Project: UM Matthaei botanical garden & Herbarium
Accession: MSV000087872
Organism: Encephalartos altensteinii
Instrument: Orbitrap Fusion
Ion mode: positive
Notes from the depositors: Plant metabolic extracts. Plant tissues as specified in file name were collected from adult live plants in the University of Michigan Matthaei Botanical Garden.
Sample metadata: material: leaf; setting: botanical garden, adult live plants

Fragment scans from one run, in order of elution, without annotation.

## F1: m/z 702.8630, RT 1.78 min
90.9771 11%
158.9640 20%
226.9513 100%
294.9384 5%
362.9261 14%
430.9131 4%

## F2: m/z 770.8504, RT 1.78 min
90.9771 12%
158.9640 18%
226.9513 100%
294.9380 5%
362.9262 22%
430.9135 9%

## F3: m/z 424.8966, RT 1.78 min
57.0661 3%
67.0490 3%
90.9771 72%
161.0811 4%
220.9342 100%
288.9217 51%
299.0182 4%

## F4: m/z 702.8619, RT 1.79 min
90.9771 10%
158.9641 19%
226.9514 100%
294.9392 5%
362.9261 14%
430.9134 3%

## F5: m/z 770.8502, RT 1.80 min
90.9775 11%
94.0149 3%
158.9638 21%
214.0942 3%
226.9514 100%
294.9398 5%
362.9260 28%
398.1191 3%
430.9132 10%
467.2122 3%
543.5449 3%
626.1574 3%
660.5107 4%

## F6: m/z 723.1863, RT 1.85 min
219.0170 5%
240.0222 7%
261.0282 59%
279.0389 28%
291.0394 17%
309.0493 4%
321.0495 42%
321.0851 5%
333.0489 6%
351.0589 19%
363.0626 4%
381.0709 55%
399.0813 60%
441.0913 100%

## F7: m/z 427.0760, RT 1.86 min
170.9965 8%
189.0071 13%
201.0067 10%
219.0178 15%
237.0279 6%
243.0170 19%
261.0283 100%
265.0233 15%
273.0302 10%
279.0384 57%
291.0386 25%
321.0495 39%
337.0471 7%
427.0770 17%

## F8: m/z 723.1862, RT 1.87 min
201.0070 6%
246.9544 6%
261.0282 56%
273.0298 8%
279.0388 28%
291.0392 16%
321.0495 45%
337.1024 11%
351.0592 16%
381.0704 46%
397.4244 7%
399.0809 47%
441.0908 100%
524.9761 6%

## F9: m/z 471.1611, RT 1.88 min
177.0658 100%
337.0842 2%
337.1188 2%
339.1182 23%
471.1608 37%

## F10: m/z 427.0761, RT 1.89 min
158.9968 6%
170.9966 8%
189.0063 10%
201.0064 17%
219.0174 14%
237.0276 7%
243.0178 23%
261.0279 100%
265.0232 16%
273.0289 9%
279.0386 61%
291.0384 20%
321.0493 31%
427.0773 9%

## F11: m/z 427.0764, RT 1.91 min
170.9967 9%
177.0074 7%
189.0072 10%
201.0064 13%
219.0182 17%
237.0278 8%
243.0169 21%
261.0280 100%
265.0222 15%
273.0283 7%
279.0384 61%
291.0384 17%
321.0492 37%
427.0766 16%

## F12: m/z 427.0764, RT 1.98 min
170.9967 11%
177.0069 8%
201.0063 11%
219.0173 15%
243.0177 15%
261.0281 100%
265.0230 14%
279.0388 44%
291.0395 16%
321.0492 37%
336.9899 11%
337.0261 11%
383.1684 12%
427.0767 16%
